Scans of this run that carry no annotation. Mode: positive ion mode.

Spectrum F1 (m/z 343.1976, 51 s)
	343.194 613
	327.171 86
	326.170 367
	325.188 231
	310.150 96
	309.145 769
	284.160 121
	267.133 426
	239.140 273
	230.157 97
	229.155 1000
	212.102 227
	195.077 115
	184.110 287
	130.066 81
	125.071 188
	110.072 67
	86.096 177

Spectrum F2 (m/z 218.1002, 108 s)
	207.056 392
	189.045 323
	171.034 304
	170.067 173
	161.066 939
	153.019 199
	152.059 122
	146.994 207
	143.055 135
	128.985 98
	124.992 138
	122.041 400
	115.077 304
	113.037 1000
	110.977 375
	104.032 247
	97.063 135
	87.080 195

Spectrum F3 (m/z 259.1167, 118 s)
	259.115 1000
	249.159 83
	234.126 74
	225.067 80
	213.158 124
	210.095 88
	156.080 77
	142.032 80
	138.042 80
	137.079 80
	136.079 102
	120.081 518
	116.069 157
	107.049 141
	98.061 130
	91.055 110
	86.095 242
	84.084 80

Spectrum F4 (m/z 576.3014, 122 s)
	576.300 577
	468.247 112
	428.215 197
	420.223 142
	419.720 298
	363.180 126
	331.164 192
	315.175 189
	314.172 1000
	266.126 235
	245.130 171
	235.120 102
	217.121 279
	216.123 84
	213.124 390
	155.094 105
	120.081 109
	110.072 179

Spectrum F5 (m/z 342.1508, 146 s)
	342.151 204
	230.099 109
	229.096 1000
	211.090 102
	183.103 80
	86.074 99

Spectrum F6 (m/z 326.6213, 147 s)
	310.133 134
	245.070 116
	244.067 1000
	227.044 157
	213.106 167
	211.090 33
	197.078 175
	191.098 61
	186.120 46
	185.118 444
	169.090 233
	147.039 252
	130.016 151
	86.075 353
	84.023 67

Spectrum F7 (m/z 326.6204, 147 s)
	310.132 155
	245.069 108
	244.066 1000
	227.044 147
	213.104 198
	211.090 32
	197.078 159
	191.097 45
	186.120 52
	185.117 436
	169.090 258
	147.039 244
	130.017 172
	86.074 363
	84.023 72

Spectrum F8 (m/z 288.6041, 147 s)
	252.087 75
	251.085 451
	224.101 57
	223.097 416
	206.076 33
	178.088 255
	161.068 45
	138.031 38
	117.043 49
	116.041 778
	111.045 44
	110.043 1000
	93.020 32
	86.074 263
	83.039 43

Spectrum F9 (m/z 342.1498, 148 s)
	342.150 253
	245.123 60
	231.114 30
	230.098 100
	229.096 1000
	227.115 44
	213.105 48
	211.090 144
	199.128 99
	185.118 76
	183.102 162
	132.068 37
	116.040 56
	86.074 297

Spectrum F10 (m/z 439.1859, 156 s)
	439.186 752
	327.131 79
	326.130 440
	325.152 78
	324.151 557
	230.104 53
	229.100 467
	215.091 41
	213.109 202
	212.097 110
	211.094 1000
	185.121 75
	184.109 51
	183.106 521
	120.052 43
	116.042 275
	98.037 46
	86.076 493

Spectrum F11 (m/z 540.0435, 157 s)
	453.024 282
	431.034 167
	428.049 205
	427.046 779
	339.996 373
	326.049 330
	308.047 151
	229.042 192
	228.023 216
	226.010 336
	215.035 1000
	211.041 197
	201.025 191
	200.042 563
	183.061 311
	173.045 356
	120.008 255
	86.055 421

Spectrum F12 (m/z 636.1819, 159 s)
	636.181 97
	521.148 97
	493.161 64
	377.097 222
	376.094 1000
	358.126 151
	279.066 114
	262.063 92
	261.095 81
	261.060 608
	244.069 72
	234.074 78
	233.108 118
	233.072 527
	136.043 229
	120.052 320
	116.042 139
	86.076 86

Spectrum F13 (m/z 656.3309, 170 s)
	640.324 47
	639.325 309
	638.321 727
	620.311 62
	411.177 97
	410.173 341
	383.178 62
	382.177 284
	263.105 65
	236.112 48
	235.109 380
	229.156 267
	219.114 43
	217.135 42
	207.112 54
	140.071 64
	139.059 71
	138.056 1000

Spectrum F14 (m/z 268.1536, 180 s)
	268.155 1000
	266.154 55
	225.138 45
	221.165 41
	193.043 50
	187.155 58
	184.091 55
	180.067 50
	179.951 41
	170.073 55
	167.073 76
	155.071 135
	150.061 55
	132.081 46
	131.073 45
	131.052 43
	121.098 60
	97.064 50

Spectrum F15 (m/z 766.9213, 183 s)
	607.347 511
	584.327 191
	583.324 515
	508.276 649
	455.260 234
	409.211 372
	344.183 1000
	342.179 263
	310.142 184
	279.138 191
	245.125 245
	229.149 183
	227.106 270
	223.144 305
	197.130 246
	194.119 336
	169.135 373
	120.081 353

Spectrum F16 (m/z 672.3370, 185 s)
	557.272 180
	474.280 240
	473.271 312
	445.194 137
	444.187 527
	390.240 202
	347.138 285
	327.204 152
	326.209 1000
	320.142 150
	319.142 530
	252.063 556
	234.051 435
	229.157 181
	211.145 649
	183.151 220
	120.081 210
	116.071 264

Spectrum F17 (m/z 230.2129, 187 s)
	230.210 1000
	213.210 94
	212.203 292
	200.198 269
	194.189 62
	190.052 69
	187.084 62
	184.199 62
	184.133 48
	181.096 156
	181.041 56
	144.068 60
	123.123 54
	95.082 83
	86.099 60
	86.063 83
	83.088 56
	82.067 125

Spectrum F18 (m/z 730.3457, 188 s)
	730.349 254
	616.284 246
	615.281 616
	587.286 99
	469.219 107
	468.217 389
	372.165 79
	371.163 263
	344.171 207
	343.165 1000
	316.175 88
	315.171 436
	287.176 129
	244.097 140
	209.130 239
	188.107 113
	182.116 127
	180.103 584

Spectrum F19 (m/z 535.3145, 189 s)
	535.311 220
	418.234 108
	322.185 55
	321.181 367
	294.190 174
	293.187 1000
	281.117 73
	266.194 115
	265.192 436
	237.196 195
	215.142 63
	209.133 56
	195.119 55
	194.118 271
	182.120 279
	180.102 604
	152.111 118
	140.067 63

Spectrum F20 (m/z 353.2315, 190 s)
	353.233 1000
	351.203 55
	344.139 24
	327.015 23
	309.136 34
	308.161 27
	278.151 23
	263.152 23
	232.042 23
	217.163 23
	213.091 23
	211.040 22
	209.079 23
	154.123 31
	137.059 22
	132.079 23
	110.062 22
	86.061 22

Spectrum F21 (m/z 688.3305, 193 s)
	688.328 627
	541.266 175
	444.211 58
	364.189 236
	336.193 288
	327.211 145
	326.208 1000
	273.161 83
	263.105 91
	255.153 61
	251.105 300
	249.162 109
	244.132 75
	230.158 86
	229.156 373
	224.091 67
	221.166 61
	206.086 110

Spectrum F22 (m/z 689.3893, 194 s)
	687.369 109
	686.289 80
	574.282 63
	447.190 97
	440.253 100
	365.181 76
	364.186 185
	337.193 96
	336.195 385
	327.213 166
	326.210 1000
	319.172 65
	251.106 247
	229.153 213
	206.086 160
	195.117 65
	133.062 62
	86.097 66

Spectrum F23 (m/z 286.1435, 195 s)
	286.142 1000
	284.104 161
	278.042 107
	275.108 132
	268.139 107
	253.114 124
	246.058 124
	231.076 149
	226.041 103
	188.069 153
	185.093 157
	175.017 116
	167.060 103
	167.002 99
	156.083 124
	110.072 116
	97.994 132
	81.072 99

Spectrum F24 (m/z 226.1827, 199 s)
	224.085 92
	215.080 70
	209.177 58
	208.171 1000
	203.118 119
	194.104 135
	181.103 61
	173.032 92
	155.072 76
	153.092 116
	143.962 64
	131.083 80
	114.960 104
	114.089 67
	110.061 86
	109.093 55
	98.057 64
	95.083 101

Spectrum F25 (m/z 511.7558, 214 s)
	502.235 80
	501.240 175
	500.750 1000
	500.251 933
	491.246 246
	482.099 64
	481.091 120
	290.228 61
	280.066 179
	261.028 96
	237.029 69
	219.018 89
	213.005 78
	201.009 105
	171.000 77
	167.003 86
	147.120 64
	119.087 64

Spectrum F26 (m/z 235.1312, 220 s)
	235.129 1000
	223.076 153
	216.929 115
	215.064 105
	207.051 110
	206.103 81
	195.076 81
	192.105 77
	179.067 139
	171.030 81
	164.868 53

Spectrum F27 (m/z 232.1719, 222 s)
	232.171 1000
	209.099 139
	207.041 126
	189.045 70
	176.988 65
	160.005 130
	158.096 109
	120.089 91
	119.089 165
	113.069 104
	88.064 122
	86.059 196

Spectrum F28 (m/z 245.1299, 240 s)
	245.132 1000
	227.160 119
	226.193 99
	209.016 95
	203.014 99
	189.131 107
	178.066 103
	161.967 115
	154.079 91
	153.110 79
	136.082 143
	121.078 103
	120.081 298
	119.084 143
	102.975 151
	98.060 163
	82.027 119
	81.037 91

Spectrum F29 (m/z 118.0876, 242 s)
	118.087 1000
	94.944 69

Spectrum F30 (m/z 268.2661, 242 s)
	268.263 1000
	248.007 84
	241.279 104
	240.267 217
	228.964 112
	223.206 129
	195.141 149
	184.825 92
	180.978 72
	158.045 108
	152.972 56
	149.002 125
	114.054 125
	111.115 76
	98.109 108
	98.061 100
	97.962 96
	86.100 120

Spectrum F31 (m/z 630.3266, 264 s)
	630.322 163
	628.356 57
	591.057 58
	563.996 55
	457.561 57
	328.956 52
	287.075 185
	286.171 52
	286.073 1000
	268.257 90
	268.063 168
	243.027 332
	207.005 180
	177.096 63
	171.007 92
	148.025 67
	98.983 100
	86.059 50

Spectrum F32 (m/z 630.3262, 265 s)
	628.331 90
	613.304 90
	442.185 115
	441.984 90
	392.135 111
	358.839 115
	353.042 86
	323.146 122
	287.075 211
	286.072 1000
	268.261 97
	243.027 319
	234.916 133
	225.017 129
	207.003 161
	192.893 108
	171.009 179
	147.077 90

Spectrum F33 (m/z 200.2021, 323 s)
	200.204 1000
	183.168 55
	181.119 74
	181.069 55
	177.080 81
	177.002 26
	163.151 55
	163.094 53
	160.993 41
	158.065 65
	158.015 48
	141.935 53
	114.952 60
	109.104 48
	100.085 81
	97.103 48
	84.079 72

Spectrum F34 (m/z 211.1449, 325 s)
	211.147 1000
	206.982 68
	196.994 82
	183.148 311
	175.027 55
	169.080 72
	155.153 72
	140.147 89
	137.102 68
	131.932 82
	115.057 113
	113.977 48
	98.987 58
	98.061 160
	86.095 184

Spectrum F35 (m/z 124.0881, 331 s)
	124.087 1000
	113.964 92
	109.026 103
	107.056 69
	106.069 50
	95.062 61
	84.957 53

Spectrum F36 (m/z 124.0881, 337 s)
	124.087 1000
	116.978 138
	113.950 71
	107.060 95
	106.072 59
	100.942 119
	84.963 95
	84.045 83

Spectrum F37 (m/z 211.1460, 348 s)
	211.146 1000
	185.164 38
	183.153 79
	167.154 79
	166.124 75
	154.074 185
	147.995 55
	140.053 164
	126.041 51
	114.094 75
	110.073 72
	98.061 308
	97.990 137
	88.958 86
	87.098 103
	86.094 96

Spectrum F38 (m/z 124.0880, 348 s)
	124.089 1000
	116.972 79
	113.962 58
	110.036 70
	106.078 91
	102.952 61
	100.946 98

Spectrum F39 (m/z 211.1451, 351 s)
	211.148 1000
	209.014 61
	197.133 87
	191.095 110
	183.149 68
	167.981 71
	154.072 84
	151.001 110
	150.077 97
	145.037 71
	136.122 74
	126.091 71
	114.092 81
	98.060 139
	86.095 181

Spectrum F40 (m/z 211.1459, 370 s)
	211.147 1000
	193.109 64
	183.153 80
	177.088 80
	172.073 50
	168.915 44
	155.084 71
	138.130 73
	125.970 44
	98.064 131
	86.097 140
	84.087 53

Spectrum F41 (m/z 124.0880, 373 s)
	124.087 1000
	111.516 104
	106.075 54

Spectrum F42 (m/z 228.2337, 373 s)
	228.236 1000
	200.076 109
	186.093 104
	185.983 161
	182.164 123
	182.100 52
	181.099 261
	174.061 114
	162.115 142
	159.948 133
	150.978 142
	149.016 109
	134.966 100
	96.002 123
	86.097 175

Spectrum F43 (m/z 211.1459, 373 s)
	211.145 1000
	193.197 51
	183.150 109
	167.147 44
	164.074 39
	155.085 44
	144.085 81
	138.127 238
	114.092 60
	111.037 44
	98.060 162
	86.098 37

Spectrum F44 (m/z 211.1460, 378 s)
	211.146 1000
	189.984 70
	174.880 52
	154.067 136
	147.039 52
	144.993 66
	138.127 63
	131.926 29
	123.064 66
	98.064 140
	86.096 210
	86.058 48

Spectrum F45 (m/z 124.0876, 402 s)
	124.089 1000
	83.058 112

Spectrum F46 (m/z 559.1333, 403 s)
	559.135 1000
	357.069 162
	356.070 67
	309.194 77
	307.169 75
	301.208 92
	299.058 62
	298.083 77
	283.049 62
	278.184 57
	268.005 75
	267.001 62
	225.046 62
	209.026 75
	208.031 72
	193.976 65
	190.998 70
	156.892 72

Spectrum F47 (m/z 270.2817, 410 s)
	270.280 1000
	242.909 64
	227.178 76
	211.143 145
	206.894 41
	186.883 60
	180.075 39
	159.024 47
	158.006 48
	97.033 47
	95.090 47

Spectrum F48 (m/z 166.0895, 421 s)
	149.062 55
	148.087 87
	131.054 63
	125.950 114
	124.087 213
	123.070 67
	122.887 114
	120.083 1000
	102.967 91

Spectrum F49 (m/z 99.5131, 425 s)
	97.010 1000
	88.007 288
	83.997 110
	79.000 352

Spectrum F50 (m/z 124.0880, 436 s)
	124.087 1000
	116.976 27
	115.962 27
	112.041 65
	106.076 44
	84.082 43

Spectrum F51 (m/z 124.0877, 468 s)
	124.087 1000
	84.053 25
	82.066 22

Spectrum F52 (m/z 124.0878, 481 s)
	124.087 1000
	84.046 104
	83.056 40

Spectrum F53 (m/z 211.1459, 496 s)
	211.146 1000
	183.153 50
	168.146 60
	167.147 45
	165.069 53
	155.155 78
	151.050 78
	140.109 40
	139.039 50
	138.124 60
	127.087 65
	109.075 63
	86.097 140

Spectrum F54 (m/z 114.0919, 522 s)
	114.093 1000
	108.010 139

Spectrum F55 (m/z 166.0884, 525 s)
	149.066 36
	148.090 75
	147.096 38
	139.116 47
	138.096 57
	125.102 43
	125.072 140
	124.085 172
	122.064 47
	121.082 45
	120.080 1000
	107.058 38
	103.058 39
	94.073 43
	84.078 61
	83.064 39

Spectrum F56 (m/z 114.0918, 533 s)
	114.092 1000
	90.001 173

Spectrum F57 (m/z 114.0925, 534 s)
	114.091 1000
	99.009 267
	90.999 78
	90.000 173
	86.062 55

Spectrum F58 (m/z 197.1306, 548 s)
	197.129 1000
	173.984 108
	169.141 173
	153.088 59
	153.071 59
	152.107 62
	148.111 49
	141.094 65
	137.109 39
	126.065 75
	120.082 493
	111.059 85
	109.094 95
	99.063 105
	98.063 154
	85.063 69

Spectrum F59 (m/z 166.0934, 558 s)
	166.095 1000
	150.036 58
	148.087 54
	127.086 31
	125.083 54
	124.089 378
	122.059 27
	120.081 632
	109.039 58
	108.007 67
	107.067 44
	103.053 42
	85.041 23
	83.060 71

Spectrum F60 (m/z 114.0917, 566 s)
	114.090 1000
	108.010 100
	99.005 116
	96.081 96
	74.939 147

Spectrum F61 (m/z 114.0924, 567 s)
	114.091 1000
	99.008 101
	74.937 101

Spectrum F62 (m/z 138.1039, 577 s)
	138.103 1000
	136.092 101
	120.080 51
	99.096 138
	97.077 138
	96.055 83
	80.949 111
	79.053 143
	79.020 124

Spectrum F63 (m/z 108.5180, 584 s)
	108.081 1000
	108.057 284

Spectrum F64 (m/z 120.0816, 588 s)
	120.083 1000
	116.971 53
	105.071 106
	103.057 222

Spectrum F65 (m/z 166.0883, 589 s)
	124.086 60
	121.086 55
	120.082 1000
	103.055 50

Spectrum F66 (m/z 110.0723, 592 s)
	110.072 1000
	97.000 192
	79.000 178

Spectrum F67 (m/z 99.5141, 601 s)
	98.009 121
	97.012 1000
	96.012 110
	92.947 34
	89.003 120
	88.006 633
	87.005 266
	79.998 51
	79.001 173
	77.999 56

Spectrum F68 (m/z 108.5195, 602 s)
	97.010 86
	96.011 287
	88.006 111
	87.006 1000
	86.008 40
	82.997 77
	78.001 168

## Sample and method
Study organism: Homo sapiens
Instrument: maXis
This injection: extract: SPE, 100% methanol elution; medium: tryptic soy broth; method: C18 reverse phase, positive ESI, maXis Impact HD; strain: Coprobacillus sp. D6 (29 1); setting: anaerobic; material: culture supernatant
Data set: HMP cultures full set
Accession: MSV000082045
